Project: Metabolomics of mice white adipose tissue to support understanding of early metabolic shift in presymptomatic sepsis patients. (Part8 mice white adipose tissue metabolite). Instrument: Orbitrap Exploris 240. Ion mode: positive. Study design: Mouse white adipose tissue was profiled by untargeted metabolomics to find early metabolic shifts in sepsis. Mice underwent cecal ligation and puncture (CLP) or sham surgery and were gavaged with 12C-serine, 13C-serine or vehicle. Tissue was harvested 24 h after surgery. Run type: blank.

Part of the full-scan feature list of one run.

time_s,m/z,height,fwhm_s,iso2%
824,215.126,6.6e4,24,-
824,216.086,6.2e4,6,-
824,160.982,6.1e4,16,-
824,447.283,6.0e4,5,-
824,148.977,5.9e4,5,-
825,163.075,7.4e4,13,-
825,141.001,7.0e4,10,-
825,87.084,2.1e5,18,-
826,366.373,2.6e5,30,-
826,454.767,6.2e4,4,-
826,202.144,6.1e4,5,-
826,269.174,5.5e4,6,-
826,514.789,5.4e4,9,-
826,207.138,5.4e4,8,-
826,566.570,5.0e4,6,-
826,804.490,4.8e4,3,-
827,628.499,1.6e5,9,-
827,379.282,7.8e4,6,-
827,595.372,7.0e4,5,-
827,184.133,6.6e4,26,-
827,230.183,5.0e4,5,-
827,193.143,9.2e4,273,-
827,422.311,7.4e4,22,-
827,265.253,6.7e4,7,-
827,187.096,6.7e4,20,-
827,365.303,6.6e4,30,-
827,328.011,6.4e4,23,-
827,313.310,5.0e4,3,-
828,522.753,6.2e4,14,-
828,357.300,5.3e4,3,-
829,300.290,7.1e4,14,-
829,513.416,5.5e4,7,-
829,181.987,6.9e4,5,-
829,716.437,6.5e4,8,-
829,285.206,5.8e4,5,-
829,423.275,5.3e4,5,-
829,733.557,5.0e4,3,-
829,144.102,5.0e4,7,-
830,127.112,7.1e4,22,-
830,158.962,6.9e4,26,-
830,760.463,6.8e4,27,-
830,330.009,5.3e4,5,-
830,352.306,4.7e4,7,-
831,584.473,2.3e5,8,-
831,464.431,6.4e4,15,-
831,573.358,5.6e4,5,-
831,114.055,5.5e4,5,-
831,323.916,8.4e4,92,-
831,89.085,8.1e4,68,-
831,213.185,7.3e4,84,-
831,73.969,6.4e4,11,-
831,671.236,5.8e4,4,-
832,684.203,7.0e4,31,-
832,315.253,6.0e4,7,-
832,256.300,5.9e4,3,-
832,313.178,5.7e4,10,-
832,388.355,5.7e4,16,-
832,309.937,5.3e4,7,-
832,75.100,5.3e4,9,-
833,340.394,1.1e5,23,-
833,268.227,7.2e4,7,-
833,168.102,7.4e4,42,-
833,89.964,7.0e4,45,-
833,203.107,6.7e4,6,-
833,158.118,6.3e4,25,-
833,556.442,6.3e4,7,-
834,467.301,6.8e4,3,-
834,540.447,2.9e5,8,-
834,129.048,7.5e4,38,-
834,601.374,7.4e4,13,-
834,343.296,7.1e4,32,-
834,97.101,6.2e4,21,-
834,88.022,6.1e4,24,-
835,610.184,6.0e4,8,-
835,434.852,5.4e4,6,-
835,111.055,5.1e4,3,-
836,144.066,7.9e4,115,-
836,237.185,7.6e4,92,-
836,185.154,7.2e4,13,-
837,308.295,1.2e5,9,-
837,199.126,7.9e4,82,-
837,470.811,6.7e4,9,-
837,347.125,5.7e4,18,-
837,93.070,5.1e4,9,-
837,521.773,7.0e4,32,-
837,380.301,7.0e4,9,-
837,243.195,6.5e4,28,-
837,195.101,6.5e4,11,-
837,369.384,6.4e4,3,-
837,336.311,5.9e4,5,-
837,384.838,5.6e4,6,-
837,448.350,5.2e4,4,-
837,155.047,4.9e4,6,-
838,88.087,5.4e4,7,-
838,496.421,3.2e5,8,-
838,253.143,7.5e4,99,-
838,612.468,7.4e4,7,-
838,84.044,7.2e4,10,-
838,229.143,6.8e4,6,-
838,187.133,6.8e4,13,-
838,359.352,6.8e4,11,-
838,671.236,6.4e4,5,-
838,700.261,5.7e4,7,-
838,491.811,4.5e4,6,-
839,431.777,8.1e4,18,-
839,150.112,7.0e4,35,-
839,380.337,6.8e4,19,-
839,511.327,5.9e4,17,-
839,372.319,5.9e4,9,-
839,200.165,5.4e4,16,-
840,318.264,7.7e4,4,-
840,287.149,7.7e4,68,-
840,551.345,7.4e4,21,-
840,573.358,7.1e4,6,-
840,352.160,5.2e4,4,-
840,517.778,7.3e4,22,-
840,213.160,7.2e4,25,-
840,148.097,5.8e4,17,-
840,647.559,5.6e4,6,-
840,744.452,4.8e4,3,-
841,609.881,7.8e4,15,-
841,587.868,7.4e4,9,-
841,253.946,6.1e4,14,-
841,566.570,5.5e4,11,-
841,269.174,4.5e4,3,-
842,300.290,6.6e4,17,-
842,719.703,6.5e4,8,-
842,121.954,6.2e4,14,-
842,422.804,4.9e4,3,-
842,549.507,7.9e4,25,-
843,452.395,2.8e5,7,-
843,631.392,8.2e4,25,-
843,513.322,8.1e4,16,-
843,595.372,7.4e4,6,-
843,199.133,7.3e4,14,-
843,213.185,6.5e4,21,-
843,376.820,5.8e4,15,-
843,67.054,5.7e4,13,-
843,203.107,5.5e4,5,-
843,114.055,5.5e4,5,-
844,632.277,2.6e5,47,-
844,320.316,7.0e4,7,-
844,167.070,6.3e4,9,-
844,303.289,2.7e5,7,-
844,308.279,6.1e4,4,-
844,257.247,5.7e4,9,-
844,304.941,4.6e4,5,-
845,320.920,5.9e4,10,-
846,408.368,2.0e5,9,-
846,177.956,8.0e4,57,-
846,568.442,7.9e4,9,-
846,439.380,5.6e4,7,-
846,610.184,5.2e4,6,-
846,670.233,2.6e5,45,-
846,633.280,8.0e4,37,-
846,172.170,7.5e4,18,-
846,355.287,5.0e4,11,-
847,649.303,3.3e5,48,-
847,364.342,1.5e5,8,-
847,518.369,1.1e5,11,-
847,391.342,8.0e4,6,-
847,579.361,7.4e4,12,-
847,206.988,7.1e4,19,-
847,694.496,7.0e4,17,-
847,319.284,6.3e4,5,-
847,196.126,6.2e4,5,-
847,157.084,5.4e4,3,-
847,213.112,4.8e4,4,-
848,347.315,1.4e5,7,-
848,287.269,6.3e4,17,-
848,135.102,6.2e4,28,-
848,158.118,6.1e4,7,-
848,315.253,5.4e4,6,-
848,207.138,5.3e4,4,-
848,152.969,5.2e4,16,-
848,143.107,6.9e4,12,-
848,148.097,6.6e4,17,-
848,237.221,6.4e4,30,-
848,207.174,6.1e4,20,-
848,513.416,5.6e4,11,-
848,511.327,5.1e4,10,-
848,141.001,5.0e4,4,-
849,297.279,1.8e5,11,-
849,655.262,1.7e5,44,-
849,650.307,9.3e4,51,-
849,253.180,9.0e4,84,-
849,587.868,8.5e4,6,-
850,467.301,7.7e4,4,-
850,268.227,7.0e4,18,-
850,337.272,7.9e4,34,-
850,70.073,7.3e4,59,-
850,246.178,6.8e4,17,-
850,691.350,6.5e4,11,-
850,326.147,6.4e4,5,-
850,549.455,6.2e4,9,-
850,540.447,5.9e4,5,-
850,471.796,5.8e4,9,-
850,719.702,5.4e4,5,-
851,431.777,7.4e4,15,-
851,524.416,7.4e4,8,-
